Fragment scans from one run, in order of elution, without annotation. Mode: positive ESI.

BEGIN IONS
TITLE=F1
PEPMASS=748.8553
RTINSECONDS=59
226.952 100
90.977 94
158.964 54
272.945 51
408.920 20
204.957 17
340.932 15
362.927 7
80.949 7
273.946 5
END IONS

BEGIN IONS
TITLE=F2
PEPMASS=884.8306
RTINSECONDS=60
80.949 100
216.923 31
82.946 30
90.978 29
206.895 17
96.923 16
254.824 11
262.916 11
226.951 10
158.964 10
END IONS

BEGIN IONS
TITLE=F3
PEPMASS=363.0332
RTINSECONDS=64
270.117 100
363.035 54
269.112 46
329.131 45
297.105 32
347.141 28
271.120 18
298.110 15
245.110 14
316.123 11
END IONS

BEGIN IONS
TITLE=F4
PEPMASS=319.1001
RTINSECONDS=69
319.101 100
128.071 4
83.050 4
84.045 3
110.061 3
111.045 3
70.066 3
126.056 3
58.066 3
138.056 3
END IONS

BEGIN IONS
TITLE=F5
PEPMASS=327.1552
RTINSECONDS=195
327.159 100
309.146 25
136.076 24
70.066 21
124.077 18
89.061 17
309.109 16
310.131 16
86.097 12
308.110 11
END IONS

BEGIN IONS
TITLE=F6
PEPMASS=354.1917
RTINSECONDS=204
354.191 100
336.110 16
337.140 15
336.148 12
219.116 12
335.164 11
335.124 8
337.101 8
136.076 8
124.076 8
END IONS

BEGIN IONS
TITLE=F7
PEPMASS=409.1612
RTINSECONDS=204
409.162 100
391.151 36
138.056 26
126.056 25
391.111 25
120.082 23
392.137 22
86.097 18
84.045 18
136.076 17
END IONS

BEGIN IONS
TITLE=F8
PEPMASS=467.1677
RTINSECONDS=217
114.092 100
449.157 89
136.076 74
126.055 73
70.066 72
138.055 52
111.045 52
84.045 50
116.071 47
110.061 47
END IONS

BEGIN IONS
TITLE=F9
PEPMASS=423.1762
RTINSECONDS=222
423.175 100
405.127 26
405.169 24
136.076 24
126.056 19
70.066 19
84.045 18
120.082 18
86.097 16
406.157 16
END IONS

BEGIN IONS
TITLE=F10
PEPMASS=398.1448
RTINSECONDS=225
380.177 100
70.066 72
379.151 68
380.127 63
381.122 57
381.166 45
83.050 45
124.077 44
362.121 42
334.128 41
END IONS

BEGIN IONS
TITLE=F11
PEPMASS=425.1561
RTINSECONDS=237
407.141 100
425.151 73
70.066 58
408.134 52
389.128 50
136.076 46
361.134 43
375.116 41
407.188 41
86.097 40
END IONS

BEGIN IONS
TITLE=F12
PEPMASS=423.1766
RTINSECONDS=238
423.178 100
405.173 31
405.118 23
136.076 22
406.155 20
70.066 19
86.097 19
120.082 18
391.153 18
84.045 16
END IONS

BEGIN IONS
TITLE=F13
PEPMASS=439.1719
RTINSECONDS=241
421.163 100
136.076 64
124.076 53
95.050 48
86.097 48
84.046 47
407.147 47
379.151 44
70.066 44
126.056 42
END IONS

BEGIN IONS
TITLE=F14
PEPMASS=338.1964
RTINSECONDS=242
338.198 100
321.145 14
320.115 9
307.131 9
293.150 7
320.152 7
124.076 6
180.103 6
120.082 6
292.120 6
END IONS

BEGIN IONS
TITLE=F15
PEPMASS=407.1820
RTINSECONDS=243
407.184 100
389.172 27
389.133 23
120.082 20
390.163 19
375.117 18
86.098 17
112.077 16
361.137 15
70.066 14
END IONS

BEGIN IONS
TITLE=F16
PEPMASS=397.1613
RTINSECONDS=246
397.160 100
379.150 79
380.132 51
365.136 48
319.127 34
333.137 32
361.134 31
70.066 31
362.124 29
334.130 28
END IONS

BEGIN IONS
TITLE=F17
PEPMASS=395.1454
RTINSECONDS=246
395.144 100
377.135 89
377.173 55
363.120 51
349.138 50
378.122 47
86.097 47
331.125 45
136.076 40
317.112 39
END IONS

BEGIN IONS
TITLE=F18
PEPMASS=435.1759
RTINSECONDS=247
435.171 100
417.171 29
70.066 25
403.153 22
418.154 21
86.097 20
84.046 18
417.125 18
375.158 18
136.076 18
END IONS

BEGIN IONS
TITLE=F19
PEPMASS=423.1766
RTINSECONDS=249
423.178 100
405.173 37
406.155 29
120.082 25
405.126 25
391.155 25
86.097 24
136.076 22
111.045 20
83.050 19
END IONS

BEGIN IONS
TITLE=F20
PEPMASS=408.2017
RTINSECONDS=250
408.203 100
114.103 27
391.150 23
250.085 23
72.082 20
86.098 20
390.160 16
120.082 14
377.136 14
182.022 14
END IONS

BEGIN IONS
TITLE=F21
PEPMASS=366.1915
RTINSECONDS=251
366.192 100
349.139 19
347.161 15
335.125 14
348.148 13
120.082 11
349.178 10
333.146 10
124.076 9
321.143 9
END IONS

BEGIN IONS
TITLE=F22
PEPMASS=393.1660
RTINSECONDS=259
393.166 100
375.156 38
361.140 27
376.140 25
120.082 22
86.097 20
70.066 17
333.146 16
136.076 15
315.131 15
END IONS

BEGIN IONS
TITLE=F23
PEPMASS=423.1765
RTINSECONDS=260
423.177 100
86.097 40
405.171 39
120.081 38
391.152 31
84.045 27
405.126 27
136.076 26
72.082 24
406.152 24
END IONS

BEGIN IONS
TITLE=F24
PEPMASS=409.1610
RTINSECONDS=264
409.160 100
391.148 58
377.135 48
86.098 46
120.082 38
392.131 36
331.126 35
349.139 28
363.155 27
359.124 27
END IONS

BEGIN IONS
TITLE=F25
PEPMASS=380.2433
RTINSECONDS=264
380.245 100
86.098 9
363.155 9
349.140 8
120.082 7
362.163 7
362.125 6
180.102 5
196.098 5
303.133 5
END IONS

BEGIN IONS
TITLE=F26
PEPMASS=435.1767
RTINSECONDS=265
435.176 100
417.169 48
70.066 32
403.153 30
418.151 30
86.098 25
109.066 24
95.050 23
72.082 21
357.144 20
END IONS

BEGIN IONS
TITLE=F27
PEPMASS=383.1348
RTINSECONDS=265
365.132 100
365.172 78
366.120 76
351.118 74
231.102 63
215.107 63
319.121 61
347.113 60
83.050 59
217.086 57
END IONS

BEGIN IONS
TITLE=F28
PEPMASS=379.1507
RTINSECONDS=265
379.149 100
86.097 50
361.138 48
347.124 41
362.126 35
361.176 34
333.139 30
347.161 29
120.082 28
319.127 28
END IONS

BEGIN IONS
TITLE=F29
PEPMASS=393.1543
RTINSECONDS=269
375.155 100
361.141 94
120.082 85
376.140 58
86.097 53
70.066 48
173.097 44
315.132 43
72.082 41
329.141 40
END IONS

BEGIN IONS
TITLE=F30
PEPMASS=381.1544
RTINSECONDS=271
363.154 100
349.140 91
364.141 75
201.092 60
86.098 56
173.097 51
303.131 48
120.082 47
304.120 47
136.076 46
END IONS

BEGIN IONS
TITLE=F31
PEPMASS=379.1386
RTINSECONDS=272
361.137 100
347.124 90
361.177 62
362.122 61
70.066 60
347.161 59
86.098 57
301.113 57
333.139 56
319.128 55
END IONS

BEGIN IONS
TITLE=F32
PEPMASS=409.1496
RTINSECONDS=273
391.147 100
377.133 77
86.098 51
331.126 50
392.129 47
345.137 46
349.138 43
363.151 40
285.115 40
109.066 40
END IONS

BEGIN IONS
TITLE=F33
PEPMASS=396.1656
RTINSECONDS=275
379.147 100
378.159 96
365.135 66
333.139 66
229.123 60
86.097 59
83.050 58
136.076 58
175.076 57
291.132 57
END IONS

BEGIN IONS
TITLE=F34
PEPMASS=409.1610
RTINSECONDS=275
409.160 100
391.146 80
377.134 57
86.098 49
349.140 48
331.126 43
392.130 41
345.138 40
120.082 40
363.152 39
END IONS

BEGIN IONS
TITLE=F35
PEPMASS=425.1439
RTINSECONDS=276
407.136 100
144.066 92
109.066 90
83.050 86
361.132 85
347.118 78
255.103 76
393.122 74
95.050 74
227.108 71
END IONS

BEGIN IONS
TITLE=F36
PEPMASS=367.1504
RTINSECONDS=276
367.151 100
335.125 70
349.137 69
350.125 48
215.107 40
303.126 40
201.092 38
350.162 37
335.161 37
289.114 35
END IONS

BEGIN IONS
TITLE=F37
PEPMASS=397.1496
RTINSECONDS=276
379.146 100
365.134 98
333.139 79
380.132 77
361.132 67
351.152 66
215.107 64
319.124 60
273.114 59
231.101 59
END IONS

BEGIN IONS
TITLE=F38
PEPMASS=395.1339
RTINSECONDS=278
377.125 100
363.157 99
363.118 88
331.121 81
377.178 76
349.133 76
243.102 76
215.107 73
201.092 72
271.097 72
END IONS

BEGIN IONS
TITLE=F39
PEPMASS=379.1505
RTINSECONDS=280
379.149 100
347.124 50
361.137 39
120.082 31
180.103 29
361.177 28
136.076 27
347.162 26
362.163 25
319.127 24
END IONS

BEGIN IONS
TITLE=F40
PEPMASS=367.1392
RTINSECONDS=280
335.126 100
349.137 91
350.126 58
290.105 49
303.127 48
215.107 47
350.163 47
317.114 45
335.163 44
201.091 43
END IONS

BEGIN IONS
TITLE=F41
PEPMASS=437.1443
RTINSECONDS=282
419.142 100
419.192 92
120.082 78
86.098 74
405.122 70
405.174 66
359.121 66
373.130 64
420.174 63
95.050 63
END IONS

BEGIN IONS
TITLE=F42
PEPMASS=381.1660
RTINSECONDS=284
381.165 100
164.071 67
349.140 66
363.152 57
120.082 53
364.141 44
180.103 38
304.120 35
215.107 35
136.076 34
END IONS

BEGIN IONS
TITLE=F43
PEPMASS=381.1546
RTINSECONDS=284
164.071 100
349.140 95
120.082 86
363.153 81
364.139 60
180.102 56
196.098 53
173.096 53
201.091 49
136.076 46
END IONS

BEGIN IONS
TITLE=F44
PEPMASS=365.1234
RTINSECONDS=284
333.146 100
347.159 80
347.120 76
333.108 72
120.081 68
348.146 66
86.097 62
213.092 51
334.131 49
273.116 44
END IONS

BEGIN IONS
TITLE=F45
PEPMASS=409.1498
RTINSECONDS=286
391.144 100
86.097 69
120.082 69
377.132 68
331.123 58
345.137 57
349.138 55
392.129 52
83.050 51
136.076 49
END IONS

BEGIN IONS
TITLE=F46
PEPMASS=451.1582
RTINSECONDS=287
433.156 100
120.081 75
136.076 68
116.071 67
86.097 66
84.045 61
419.139 61
83.050 60
95.050 57
111.045 57
END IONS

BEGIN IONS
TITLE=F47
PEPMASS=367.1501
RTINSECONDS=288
367.149 100
335.124 86
349.137 82
215.107 51
303.126 49
289.113 46
350.125 46
173.097 46
201.091 44
243.102 43
END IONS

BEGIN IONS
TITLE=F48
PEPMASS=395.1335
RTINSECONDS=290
363.158 100
345.147 100
376.142 96
331.121 73
377.135 65
120.082 61
377.181 59
363.118 55
201.091 54
187.111 54
END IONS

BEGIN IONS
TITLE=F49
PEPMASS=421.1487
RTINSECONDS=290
403.142 100
389.130 80
120.082 74
86.097 71
176.093 70
343.121 63
357.137 58
83.050 56
375.149 56
403.187 56
END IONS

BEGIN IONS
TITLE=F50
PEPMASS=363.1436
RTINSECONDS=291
345.142 100
331.129 96
346.131 74
332.114 70
89.061 68
317.143 67
303.131 64
164.071 63
109.066 56
215.107 52
END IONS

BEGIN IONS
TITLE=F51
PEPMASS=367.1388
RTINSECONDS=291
335.125 100
349.136 80
303.127 55
201.091 55
335.163 54
215.107 53
289.113 53
350.126 51
243.102 50
173.097 50
END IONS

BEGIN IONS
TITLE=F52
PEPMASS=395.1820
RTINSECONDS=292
395.181 100
376.139 87
345.145 74
363.156 60
331.123 51
377.125 46
120.082 46
363.117 37
215.107 37
317.106 37
END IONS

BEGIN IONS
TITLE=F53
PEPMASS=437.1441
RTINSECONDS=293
419.177 100
419.129 79
359.114 65
405.118 63
405.163 63
83.050 63
285.112 62
373.127 60
313.107 60
227.107 58
END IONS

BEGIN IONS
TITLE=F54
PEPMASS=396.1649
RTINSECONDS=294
379.143 100
227.108 99
365.135 95
378.157 93
333.136 93
213.092 87
363.156 86
109.066 84
173.097 83
273.113 83
END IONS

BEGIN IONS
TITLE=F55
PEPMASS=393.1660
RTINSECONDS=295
393.164 100
376.139 66
375.152 55
361.139 48
120.082 35
329.141 32
227.107 31
269.118 31
109.066 31
315.127 30
END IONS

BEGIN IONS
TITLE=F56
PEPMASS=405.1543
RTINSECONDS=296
373.140 100
387.153 87
83.050 70
109.066 64
70.066 63
135.081 63
388.136 59
359.156 58
95.050 54
86.098 53
END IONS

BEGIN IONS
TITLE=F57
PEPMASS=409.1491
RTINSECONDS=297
377.133 100
391.146 99
331.122 84
86.097 84
345.136 73
349.136 73
285.114 71
243.102 64
363.147 63
215.107 62
END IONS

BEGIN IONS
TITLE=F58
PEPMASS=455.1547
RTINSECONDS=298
83.050 100
95.050 90
109.066 85
377.126 85
121.066 82
147.081 82
213.092 81
271.098 78
437.145 76
359.115 76
END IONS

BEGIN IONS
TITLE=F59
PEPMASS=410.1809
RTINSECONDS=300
410.176 100
201.092 86
109.066 82
215.107 80
173.097 78
83.050 76
393.166 76
95.050 75
392.179 74
287.130 72
END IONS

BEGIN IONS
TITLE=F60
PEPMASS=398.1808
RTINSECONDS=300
231.102 100
229.087 95
320.115 94
380.130 94
189.091 91
363.146 91
187.112 90
203.108 88
173.097 87
201.092 87
END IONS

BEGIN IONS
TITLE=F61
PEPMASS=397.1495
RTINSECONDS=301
365.134 100
379.141 90
319.122 81
231.102 79
273.114 77
301.109 75
227.107 69
109.066 69
245.118 68
217.086 68
END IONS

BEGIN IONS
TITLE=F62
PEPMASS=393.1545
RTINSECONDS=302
375.152 100
361.140 87
347.153 72
376.138 72
315.127 67
333.142 66
83.050 62
241.123 59
329.141 59
227.108 59
END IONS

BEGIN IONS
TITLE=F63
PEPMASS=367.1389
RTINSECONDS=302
335.124 100
349.132 86
215.107 86
303.125 84
201.092 80
289.111 73
173.097 72
243.102 71
83.050 62
109.066 60
END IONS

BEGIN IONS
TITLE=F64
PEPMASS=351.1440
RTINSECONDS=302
319.130 100
277.120 68
333.140 66
334.130 58
287.130 48
274.109 45
173.097 44
320.114 44
227.107 43
291.131 42
END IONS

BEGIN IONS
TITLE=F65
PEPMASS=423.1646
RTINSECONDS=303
423.171 100
391.151 99
405.166 86
120.082 74
86.097 66
345.140 61
406.147 60
109.066 55
83.050 55
227.108 53
END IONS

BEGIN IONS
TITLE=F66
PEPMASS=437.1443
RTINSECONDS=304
419.190 100
419.141 97
405.173 88
95.050 86
109.066 86
313.110 79
120.082 72
227.108 71
285.115 70
83.050 69
END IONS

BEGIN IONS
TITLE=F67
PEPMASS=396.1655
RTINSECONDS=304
378.158 100
379.144 89
396.161 87
273.115 84
333.136 80
201.092 80
227.108 78
215.108 75
255.102 74
173.097 73
END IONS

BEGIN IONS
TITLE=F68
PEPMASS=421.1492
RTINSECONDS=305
86.097 100
120.082 87
70.066 68
403.140 57
357.137 45
109.066 43
83.050 42
389.129 40
297.115 40
124.077 39
END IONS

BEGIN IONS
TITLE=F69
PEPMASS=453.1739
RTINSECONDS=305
95.050 100
109.066 98
83.050 95
435.180 86
453.171 85
421.164 82
255.102 78
159.081 76
153.055 75
93.071 75
END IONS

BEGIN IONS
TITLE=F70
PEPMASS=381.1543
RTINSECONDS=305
349.140 100
363.151 82
105.071 70
215.107 58
257.119 55
364.141 54
303.127 52
119.086 51
201.091 50
173.097 49
END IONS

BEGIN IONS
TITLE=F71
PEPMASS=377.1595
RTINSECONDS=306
345.145 100
359.157 68
359.120 59
331.121 58
194.118 58
360.147 54
271.134 50
83.050 48
211.112 48
95.050 47
END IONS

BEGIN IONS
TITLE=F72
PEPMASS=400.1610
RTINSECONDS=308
400.155 100
101.061 25
99.045 17
59.050 16
159.066 16
95.050 15
127.040 15
109.066 15
173.097 14
89.061 14
END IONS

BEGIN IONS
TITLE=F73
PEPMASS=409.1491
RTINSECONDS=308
391.141 100
377.133 95
285.113 88
331.121 73
243.102 70
201.092 68
83.050 68
345.136 65
271.098 64
95.050 63
END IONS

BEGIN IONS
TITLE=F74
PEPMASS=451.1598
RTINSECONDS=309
433.151 100
451.162 76
83.050 74
95.050 65
109.066 64
111.045 64
419.138 64
373.133 61
415.141 61
387.146 60
END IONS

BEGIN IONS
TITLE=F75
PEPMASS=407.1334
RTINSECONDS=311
389.171 100
375.155 88
407.139 72
315.130 68
329.144 58
86.097 56
227.107 55
109.066 55
135.081 54
347.118 52
END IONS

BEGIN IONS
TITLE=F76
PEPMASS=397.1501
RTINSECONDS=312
379.140 100
231.102 90
227.107 86
189.092 83
319.121 82
333.135 80
273.114 79
301.108 78
365.133 78
173.097 77
END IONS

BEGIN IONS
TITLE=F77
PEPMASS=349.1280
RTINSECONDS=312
215.107 100
303.126 98
317.112 97
257.116 96
331.159 95
173.097 87
176.144 87
281.151 86
243.101 85
145.102 78
END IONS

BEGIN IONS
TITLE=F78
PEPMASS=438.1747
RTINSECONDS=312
95.050 100
109.066 96
421.154 94
227.108 87
241.124 86
315.125 85
175.076 85
239.109 84
255.103 83
121.066 82
END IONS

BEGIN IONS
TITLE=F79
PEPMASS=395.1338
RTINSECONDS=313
377.166 100
243.102 92
215.107 92
271.098 85
363.116 82
363.156 80
229.087 78
378.159 77
331.156 77
317.104 75
END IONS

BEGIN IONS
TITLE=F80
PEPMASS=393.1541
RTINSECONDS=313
375.150 100
361.138 88
86.097 78
227.107 68
269.118 64
329.140 61
333.141 61
315.127 59
241.123 58
287.130 55
END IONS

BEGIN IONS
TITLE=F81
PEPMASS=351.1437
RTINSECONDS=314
319.129 100
287.129 83
333.138 81
334.130 80
305.141 77
157.102 69
203.107 64
245.117 62
227.107 62
173.097 62
END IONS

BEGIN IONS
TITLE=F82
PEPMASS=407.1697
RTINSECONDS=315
389.167 100
375.155 74
109.066 70
390.157 66
120.082 66
135.081 66
86.098 65
107.086 63
136.076 61
83.050 59
END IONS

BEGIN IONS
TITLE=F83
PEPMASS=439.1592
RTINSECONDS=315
421.153 100
227.108 80
361.132 76
255.102 74
439.153 73
213.093 72
109.066 71
297.113 70
407.140 68
83.050 68
END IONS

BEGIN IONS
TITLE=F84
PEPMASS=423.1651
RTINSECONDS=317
86.097 100
120.082 83
405.161 69
423.171 66
391.149 60
109.066 52
406.148 51
95.050 48
257.118 48
327.124 47
END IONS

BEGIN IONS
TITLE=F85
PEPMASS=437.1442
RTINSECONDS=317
86.097 100
120.081 89
176.093 65
405.170 56
83.050 55
109.066 47
95.050 46
93.071 44
419.186 44
213.092 43
END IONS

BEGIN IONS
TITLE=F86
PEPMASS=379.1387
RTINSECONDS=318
227.107 100
347.122 97
361.133 96
347.162 93
315.125 89
333.135 87
319.123 83
301.111 82
215.107 81
173.097 77
END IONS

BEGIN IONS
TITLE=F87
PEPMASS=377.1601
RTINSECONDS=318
359.154 100
345.145 89
360.147 78
135.081 75
331.157 74
164.108 71
271.134 70
95.050 65
157.102 61
257.119 61
END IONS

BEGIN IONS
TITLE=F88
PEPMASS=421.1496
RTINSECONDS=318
421.155 100
86.098 93
403.138 81
120.082 77
343.121 72
95.050 70
269.119 67
109.066 67
315.127 63
389.172 63
END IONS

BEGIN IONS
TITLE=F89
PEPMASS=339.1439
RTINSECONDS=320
173.097 100
215.107 92
262.109 87
275.129 84
322.131 84
201.092 83
308.114 82
321.137 82
233.117 79
261.114 77
END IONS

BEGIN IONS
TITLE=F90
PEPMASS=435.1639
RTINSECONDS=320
435.160 100
83.050 89
417.160 88
95.050 86
86.097 83
357.138 78
120.081 76
109.066 75
403.148 74
147.081 72
END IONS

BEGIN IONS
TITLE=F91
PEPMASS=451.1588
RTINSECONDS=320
433.148 100
419.136 83
86.098 78
83.050 75
109.066 74
451.160 74
135.081 73
327.125 72
387.147 70
123.081 69
END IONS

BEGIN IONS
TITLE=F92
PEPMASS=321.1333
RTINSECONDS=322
289.119 100
215.107 93
303.129 72
275.130 72
201.091 70
290.140 69
218.133 67
173.097 66
304.120 63
261.120 62
END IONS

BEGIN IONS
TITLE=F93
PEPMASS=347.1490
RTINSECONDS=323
99.045 100
301.145 76
241.124 67
227.107 67
157.102 64
109.066 61
171.117 54
213.092 54
287.132 52
95.050 51
END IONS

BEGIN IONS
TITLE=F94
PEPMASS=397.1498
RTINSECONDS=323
379.139 100
273.113 99
119.086 96
105.071 95
215.107 94
319.121 92
109.066 90
189.091 88
301.108 87
201.091 86
END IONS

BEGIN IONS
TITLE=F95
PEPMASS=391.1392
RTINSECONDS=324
149.024 100
391.145 85
86.097 74
373.171 55
345.135 50
373.132 47
285.114 46
271.134 45
299.131 45
109.066 44
END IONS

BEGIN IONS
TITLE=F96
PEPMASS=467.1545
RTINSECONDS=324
241.121 100
98.061 64
269.116 64
116.071 63
84.045 61
109.066 59
120.082 58
417.171 53
259.131 52
227.107 49
END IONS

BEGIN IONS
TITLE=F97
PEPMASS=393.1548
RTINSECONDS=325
329.140 100
375.152 99
86.098 93
241.123 90
120.082 88
361.137 88
269.119 86
347.152 84
227.107 83
333.139 83
END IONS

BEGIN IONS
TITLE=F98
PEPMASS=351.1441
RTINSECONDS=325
333.137 100
287.129 87
245.117 86
305.140 86
273.114 83
227.108 80
334.131 73
320.114 72
173.097 71
231.101 70
END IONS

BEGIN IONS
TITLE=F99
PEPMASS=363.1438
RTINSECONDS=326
345.140 100
120.082 99
257.117 83
317.141 82
331.129 81
303.129 77
345.220 71
215.107 70
114.092 69
299.130 68
END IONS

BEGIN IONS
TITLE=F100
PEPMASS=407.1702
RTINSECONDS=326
389.170 100
83.050 86
375.157 78
135.081 77
269.119 76
390.157 73
109.066 70
173.097 69
213.093 66
329.141 66
END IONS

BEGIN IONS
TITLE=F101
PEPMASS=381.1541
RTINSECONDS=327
363.152 100
138.056 79
349.139 49
215.107 45
257.117 45
317.140 44
304.120 42
173.097 41
337.177 40
303.127 37
END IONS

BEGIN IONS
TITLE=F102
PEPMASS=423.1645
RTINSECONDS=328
289.156 100
405.161 91
86.097 83
423.165 75
391.153 68
95.050 67
109.066 66
83.050 66
120.082 65
105.071 65
END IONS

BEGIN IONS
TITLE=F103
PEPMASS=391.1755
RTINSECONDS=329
149.024 100
107.086 61
373.177 59
373.126 58
86.097 58
109.066 55
95.050 53
135.081 53
359.120 51
374.164 51
END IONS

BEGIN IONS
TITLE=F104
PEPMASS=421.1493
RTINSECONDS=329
109.066 100
343.120 91
421.154 89
403.182 88
357.136 86
83.050 86
95.050 86
105.071 85
389.178 84
315.125 82
END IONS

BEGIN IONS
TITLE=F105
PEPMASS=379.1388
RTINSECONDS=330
347.122 100
361.131 81
333.136 75
273.114 72
213.092 72
227.108 71
301.109 68
361.170 67
255.101 65
315.125 65
END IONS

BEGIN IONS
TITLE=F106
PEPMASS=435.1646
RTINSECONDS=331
435.164 100
417.156 63
95.050 56
83.050 55
109.066 54
371.153 51
311.129 49
81.071 49
107.086 49
227.108 47
END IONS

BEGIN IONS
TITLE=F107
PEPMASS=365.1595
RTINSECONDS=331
301.147 100
347.156 95
157.102 94
333.147 93
173.097 84
199.113 83
348.149 81
171.117 80
227.107 79
287.131 74
END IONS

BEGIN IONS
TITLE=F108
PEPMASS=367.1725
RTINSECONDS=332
367.172 100
289.109 22
201.092 22
349.131 22
107.086 21
173.097 21
215.107 21
243.102 20
93.071 20
303.125 20
END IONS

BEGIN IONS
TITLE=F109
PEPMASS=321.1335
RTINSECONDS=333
173.097 100
215.107 99
303.129 94
275.130 90
201.091 87
187.113 78
243.100 78
289.117 75
145.102 74
229.122 68
END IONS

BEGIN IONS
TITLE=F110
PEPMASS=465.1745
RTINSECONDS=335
109.066 100
95.050 95
83.050 90
447.170 85
69.035 77
119.086 75
107.086 73
105.071 72
123.081 71
93.071 70
END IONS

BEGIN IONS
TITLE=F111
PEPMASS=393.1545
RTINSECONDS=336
329.141 100
361.138 97
375.117 96
347.152 92
269.119 89
297.087 89
227.108 89
287.130 86
315.126 86
241.123 81
END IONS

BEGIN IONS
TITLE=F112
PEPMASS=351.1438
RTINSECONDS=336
333.136 100
245.118 96
287.129 88
273.114 79
157.102 77
227.108 76
173.097 73
305.140 73
319.126 71
231.101 71
END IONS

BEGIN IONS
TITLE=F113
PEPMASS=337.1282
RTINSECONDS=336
231.102 100
203.107 73
291.125 70
319.121 70
259.098 70
217.086 68
173.097 68
217.123 66
187.113 64
277.111 62
END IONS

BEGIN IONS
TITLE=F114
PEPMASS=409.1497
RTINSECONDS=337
409.149 100
331.120 98
391.135 92
215.107 88
285.114 88
349.131 84
345.135 83
243.102 83
271.098 80
303.125 78
END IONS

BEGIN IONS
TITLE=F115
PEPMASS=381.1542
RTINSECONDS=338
138.056 100
363.149 80
164.071 78
215.107 58
257.118 57
201.092 55
349.139 53
303.126 52
173.097 49
69.071 48
END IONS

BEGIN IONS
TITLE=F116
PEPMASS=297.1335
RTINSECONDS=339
219.102 100
191.107 88
177.092 81
233.118 74
209.117 73
111.045 69
251.127 69
173.097 68
279.125 66
149.097 65
END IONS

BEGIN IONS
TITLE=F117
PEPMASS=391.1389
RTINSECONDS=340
149.024 100
359.160 79
391.145 78
143.119 74
70.066 64
109.066 60
285.114 54
373.174 53
95.050 50
157.102 48
END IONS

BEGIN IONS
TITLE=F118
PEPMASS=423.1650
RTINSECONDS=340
423.171 100
345.136 97
405.158 96
86.097 88
109.066 86
391.148 85
227.108 76
285.114 76
83.050 75
327.124 73
END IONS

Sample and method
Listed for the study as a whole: Synechococcus, environmental samples
MS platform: Q Exactive
Method: Pos mode, MS2
Title: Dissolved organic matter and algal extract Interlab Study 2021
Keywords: Marine water, Phytoplankton
